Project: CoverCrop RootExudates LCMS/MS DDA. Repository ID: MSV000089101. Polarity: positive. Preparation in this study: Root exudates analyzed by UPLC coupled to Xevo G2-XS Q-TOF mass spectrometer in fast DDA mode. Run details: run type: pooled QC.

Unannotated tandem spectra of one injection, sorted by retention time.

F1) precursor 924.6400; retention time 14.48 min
m/z & RA \\
373.2248 & 0.06 \\
430.0842 & 0.05 \\
441.3045 & 0.05 \\
445.1235 & 0.13 \\
476.2280 & 0.06 \\
554.8790 & 0.07 \\
610.1068 & 0.06 \\
625.5103 & 0.06 \\
696.1260 & 0.13 \\
772.5453 & 0.07 \\
805.6228 & 0.05 \\
842.9569 & 0.05 \\
860.5757 & 0.06 \\
883.1032 & 0.09 \\
884.0839 & 0.06 \\
924.6376 & 1.00 \\

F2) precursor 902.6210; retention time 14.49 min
m/z & RA \\
228.0986 & 0.04 \\
370.1974 & 0.04 \\
499.0315 & 0.03 \\
517.3368 & 0.03 \\
602.5054 & 0.03 \\
672.6923 & 0.03 \\
760.1579 & 0.04 \\
793.5316 & 0.06 \\
810.4834 & 0.03 \\
876.5714 & 0.03 \\
902.6245 & 1.00 \\

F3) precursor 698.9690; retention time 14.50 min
m/z & RA \\
117.0828 & 0.48 \\
125.0980 & 0.67 \\
175.1378 & 0.57 \\
224.1595 & 0.43 \\
240.1165 & 0.50 \\
244.1672 & 0.43 \\
293.1853 & 0.45 \\
423.1992 & 0.52 \\
426.2490 & 0.43 \\
443.9821 & 0.43 \\
445.3024 & 0.90 \\
528.2439 & 0.71 \\
595.8638 & 0.74 \\
618.5369 & 0.62 \\
626.3881 & 0.43 \\
658.9382 & 0.57 \\
665.3090 & 0.60 \\
680.2637 & 1.00 \\

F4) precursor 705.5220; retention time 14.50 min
m/z & RA \\
115.0753 & 0.06 \\
117.0907 & 0.06 \\
211.1019 & 0.12 \\
212.0928 & 0.09 \\
234.1476 & 0.06 \\
234.9173 & 0.09 \\
407.2978 & 0.08 \\
450.4296 & 0.09 \\
509.4748 & 0.07 \\
532.4860 & 0.08 \\
539.4588 & 0.06 \\
576.4670 & 0.06 \\
595.4623 & 0.06 \\
607.3863 & 0.13 \\
663.4774 & 0.12 \\
665.5065 & 0.12 \\
681.1120 & 0.06 \\
705.5301 & 1.00 \\

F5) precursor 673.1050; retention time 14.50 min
m/z & RA \\
125.1325 & 0.35 \\
196.0681 & 0.35 \\
297.2897 & 0.35 \\
349.1963 & 1.00 \\
563.2623 & 0.37 \\
636.5144 & 0.33 \\
653.4203 & 0.37 \\

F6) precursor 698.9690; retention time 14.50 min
m/z & RA \\
158.1174 & 0.62 \\
307.1822 & 0.86 \\
333.2377 & 0.72 \\
365.2259 & 0.69 \\
381.0493 & 0.86 \\
459.2568 & 0.69 \\
461.3001 & 0.62 \\
495.4418 & 0.83 \\
577.3664 & 0.65 \\
623.3901 & 0.69 \\
623.5373 & 1.00 \\
665.4447 & 0.83 \\

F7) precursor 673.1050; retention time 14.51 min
m/z & RA \\
217.0845 & 0.38 \\
287.0840 & 0.30 \\
345.7300 & 0.33 \\
415.0298 & 0.24 \\
459.2924 & 0.72 \\
539.0217 & 1.00 \\
637.5541 & 0.42 \\
655.6024 & 0.42 \\
661.8163 & 0.33 \\
673.0983 & 0.93 \\

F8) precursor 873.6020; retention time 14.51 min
m/z & RA \\
277.1034 & 0.01 \\
350.2681 & 0.01 \\
392.3232 & 0.01 \\
507.5736 & 0.01 \\
574.6508 & 0.02 \\
629.4788 & 0.01 \\
641.6102 & 0.01 \\
649.1470 & 0.01 \\
662.2012 & 0.01 \\
706.8049 & 0.01 \\
774.0137 & 0.01 \\
845.6037 & 0.01 \\
873.6018 & 1.00 \\

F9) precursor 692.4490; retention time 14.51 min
m/z & RA \\
234.1757 & 0.05 \\
291.2117 & 0.04 \\
298.7314 & 0.05 \\
327.2566 & 0.04 \\
333.1332 & 0.05 \\
446.9446 & 0.05 \\
450.3080 & 0.07 \\
480.2409 & 0.06 \\
524.6954 & 0.05 \\
546.4693 & 0.06 \\
621.6020 & 0.06 \\
672.6132 & 0.09 \\
692.4490 & 1.00 \\

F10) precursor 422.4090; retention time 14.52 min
m/z & RA \\
110.0722 & 0.02 \\
245.1859 & 0.03 \\
253.0729 & 0.03 \\
340.3581 & 1.00 \\
340.3779 & 0.21 \\
341.3585 & 0.13 \\
383.2192 & 0.02 \\
405.1430 & 0.02 \\

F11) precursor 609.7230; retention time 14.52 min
m/z & RA \\
166.0932 & 0.24 \\
292.1115 & 0.32 \\
312.2869 & 0.32 \\
341.1411 & 0.31 \\
347.0671 & 0.49 \\
406.1836 & 0.27 \\
440.9334 & 0.27 \\
499.2261 & 0.35 \\
550.2036 & 0.31 \\
552.3383 & 0.45 \\
569.3646 & 0.39 \\
570.4043 & 1.00 \\
590.3977 & 0.32 \\
592.5693 & 0.24 \\
603.7144 & 0.24 \\

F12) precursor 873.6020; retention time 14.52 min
m/z & RA \\
411.6974 & 0.01 \\
824.5200 & 0.01 \\
833.9320 & 0.01 \\
868.3931 & 0.01 \\
873.5996 & 1.00 \\

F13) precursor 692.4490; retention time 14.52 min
m/z & RA \\
318.6884 & 1.00 \\
432.1442 & 0.80 \\
497.8476 & 0.88 \\
553.0198 & 0.84 \\
595.0407 & 0.76 \\
612.8817 & 0.72 \\
675.4998 & 0.72 \\

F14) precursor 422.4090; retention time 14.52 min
m/z & RA \\
109.1026 & 0.02 \\
305.9769 & 0.02 \\
340.3586 & 1.00 \\
341.3507 & 0.04 \\
341.3669 & 0.08 \\

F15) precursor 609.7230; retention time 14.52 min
m/z & RA \\
309.3239 & 0.35 \\
333.2126 & 1.00 \\
497.2964 & 0.51 \\
510.9647 & 0.51 \\
546.9915 & 0.37 \\
569.3800 & 0.39 \\
569.4153 & 0.78 \\
591.5935 & 0.35 \\
598.4243 & 0.37 \\
600.8896 & 0.88 \\

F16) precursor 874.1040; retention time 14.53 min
m/z & RA \\
285.1821 & 0.01 \\
314.2406 & 0.01 \\
415.4970 & 0.01 \\
450.0333 & 0.01 \\
462.6823 & 0.01 \\
492.2636 & 0.01 \\
504.1153 & 0.01 \\
521.3209 & 0.01 \\
530.4401 & 0.02 \\
567.8882 & 0.02 \\
591.4807 & 0.01 \\
691.3192 & 0.01 \\
691.4230 & 0.01 \\
723.5544 & 0.01 \\
734.6350 & 0.01 \\
823.2003 & 0.01 \\
858.5300 & 0.01 \\
874.1042 & 1.00 \\

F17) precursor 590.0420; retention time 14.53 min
m/z & RA \\
115.9591 & 0.43 \\
182.0767 & 0.57 \\
348.1215 & 0.80 \\
354.3329 & 0.43 \\
465.9615 & 0.43 \\
497.3490 & 1.00 \\
505.4340 & 0.52 \\
518.5063 & 0.43 \\
559.0989 & 0.39 \\
579.3666 & 0.43 \\

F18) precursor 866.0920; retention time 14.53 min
m/z & RA \\
115.0778 & 0.05 \\
284.9886 & 0.03 \\
301.7063 & 0.05 \\
337.1924 & 0.06 \\
399.4240 & 0.03 \\
489.3272 & 0.03 \\
524.1816 & 0.03 \\
602.8836 & 0.06 \\
643.9838 & 0.04 \\
661.4287 & 0.05 \\
675.5201 & 0.07 \\
706.4531 & 0.03 \\
838.2117 & 0.03 \\
866.0998 & 1.00 \\

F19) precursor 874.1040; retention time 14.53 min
m/z & RA \\
244.1638 & 0.01 \\
541.5424 & 0.01 \\
562.0829 & 0.01 \\
589.5534 & 0.01 \\
728.5229 & 0.01 \\
772.5941 & 0.02 \\
802.5421 & 0.01 \\
846.6129 & 0.01 \\
866.5449 & 0.01 \\
874.1006 & 1.00 \\

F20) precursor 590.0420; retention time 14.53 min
m/z & RA \\
126.0826 & 0.93 \\
198.9924 & 0.93 \\
211.2013 & 1.00 \\
415.1328 & 0.70 \\
468.2367 & 0.60 \\
505.3374 & 0.70 \\
529.3704 & 0.87 \\
549.4538 & 0.63 \\
562.3008 & 0.73 \\
567.0089 & 0.60 \\

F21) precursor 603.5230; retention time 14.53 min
m/z & RA \\
144.1219 & 0.21 \\
347.2561 & 0.32 \\
418.9498 & 0.20 \\
449.2366 & 0.25 \\
541.1809 & 1.00 \\
561.1607 & 0.22 \\
567.5645 & 0.18 \\
569.4393 & 0.19 \\

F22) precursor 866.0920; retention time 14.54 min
m/z & RA \\
117.0873 & 0.03 \\
236.0927 & 0.04 \\
238.1486 & 0.03 \\
297.2668 & 0.03 \\
371.2335 & 0.03 \\
385.2138 & 0.06 \\
477.8372 & 0.03 \\
579.3487 & 0.04 \\
586.3622 & 0.04 \\
625.0999 & 0.04 \\
705.4718 & 0.07 \\
713.4834 & 0.06 \\
719.6910 & 0.04 \\
739.0482 & 0.03 \\
838.5490 & 0.05 \\
853.5606 & 0.03 \\
866.0897 & 1.00 \\

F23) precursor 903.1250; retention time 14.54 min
m/z & RA \\
332.1496 & 0.02 \\
482.4382 & 0.02 \\
552.3857 & 0.02 \\
588.5834 & 0.01 \\
611.4197 & 0.02 \\
655.8613 & 0.01 \\
773.2367 & 0.02 \\
819.5299 & 0.01 \\
847.1644 & 0.02 \\
854.0569 & 0.01 \\
870.6188 & 0.02 \\
874.0936 & 0.01 \\
875.5487 & 0.03 \\
885.7567 & 0.01 \\
887.2579 & 0.01 \\
903.1224 & 1.00 \\

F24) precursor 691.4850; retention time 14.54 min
m/z & RA \\
71.0874 & 0.37 \\
274.1299 & 0.39 \\
361.3282 & 0.33 \\
377.0311 & 0.37 \\
399.2539 & 0.39 \\
422.1861 & 0.39 \\
425.3352 & 0.53 \\
449.2833 & 0.32 \\
483.5416 & 0.42 \\
490.3134 & 0.44 \\
525.8669 & 1.00 \\
556.1074 & 0.47 \\
575.8631 & 0.33 \\
604.4570 & 0.37 \\
609.4080 & 0.58 \\
651.3894 & 0.35 \\
668.4003 & 0.58 \\
673.4402 & 0.40 \\

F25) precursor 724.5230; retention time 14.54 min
m/z & RA \\
90.9793 & 0.28 \\
251.1838 & 0.35 \\
256.2419 & 0.49 \\
381.1833 & 0.28 \\
403.0324 & 0.35 \\
454.2825 & 0.29 \\
460.2679 & 0.30 \\
513.9760 & 0.36 \\
520.4203 & 0.28 \\
605.3929 & 0.30 \\
640.3552 & 0.29 \\
651.4080 & 0.38 \\
657.7122 & 0.38 \\
659.4199 & 0.29 \\
679.4387 & 0.28 \\
685.4468 & 1.00 \\
688.6372 & 0.29 \\
707.4495 & 0.36 \\

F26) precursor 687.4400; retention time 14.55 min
m/z & RA \\
179.0792 & 0.16 \\
265.1664 & 0.13 \\
307.1937 & 0.06 \\
323.1489 & 0.07 \\
410.2961 & 0.11 \\
423.3003 & 0.08 \\
459.2872 & 0.10 \\
503.3116 & 0.07 \\
533.4280 & 0.06 \\
558.4390 & 0.11 \\
687.4486 & 1.00 \\

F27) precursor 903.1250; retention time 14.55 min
m/z & RA \\
95.0897 & 0.01 \\
126.0328 & 0.02 \\
144.0669 & 0.02 \\
461.3699 & 0.03 \\
573.6884 & 0.01 \\
609.5458 & 0.03 \\
622.6605 & 0.01 \\
624.4158 & 0.02 \\
755.9304 & 0.01 \\
819.9181 & 0.01 \\
840.6453 & 0.01 \\
887.0035 & 0.01 \\
896.8806 & 0.01 \\
903.1215 & 1.00 \\

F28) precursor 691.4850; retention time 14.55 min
m/z & RA \\
183.0613 & 0.41 \\
316.9520 & 0.40 \\
336.1730 & 0.43 \\
338.2586 & 0.50 \\
350.7155 & 0.45 \\
380.7434 & 0.72 \\
427.2505 & 0.36 \\
446.5121 & 0.47 \\
447.2892 & 0.40 \\
505.3051 & 0.31 \\
517.4464 & 0.38 \\
545.4521 & 0.33 \\
546.9340 & 0.33 \\
549.4604 & 0.36 \\
609.4203 & 0.36 \\
658.4049 & 0.40 \\
663.4233 & 1.00 \\
673.5738 & 0.66 \\

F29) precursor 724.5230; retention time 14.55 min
m/z & RA \\
390.2419 & 0.15 \\
436.2627 & 0.16 \\
439.2560 & 0.19 \\
459.7996 & 0.16 \\
482.7133 & 0.16 \\
519.6981 & 0.30 \\
527.3484 & 0.12 \\
532.4646 & 0.10 \\
664.0526 & 0.15 \\
667.3672 & 0.10 \\
671.4681 & 0.11 \\
684.4559 & 0.16 \\
684.5653 & 0.48 \\
702.4580 & 0.27 \\
713.6813 & 0.19 \\
724.5203 & 1.00 \\

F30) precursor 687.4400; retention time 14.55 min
m/z & RA \\
133.0912 & 1.00 \\
234.1485 & 0.84 \\
263.2307 & 0.90 \\
370.2704 & 0.81 \\
427.2807 & 0.64 \\
517.9218 & 0.61 \\
524.4797 & 0.61 \\
543.4072 & 0.58 \\
571.0516 & 0.68 \\
604.2482 & 0.64 \\
611.3395 & 0.58 \\
643.1570 & 0.77 \\
652.4514 & 0.58 \\
660.4191 & 0.58 \\
684.8448 & 0.58 \\
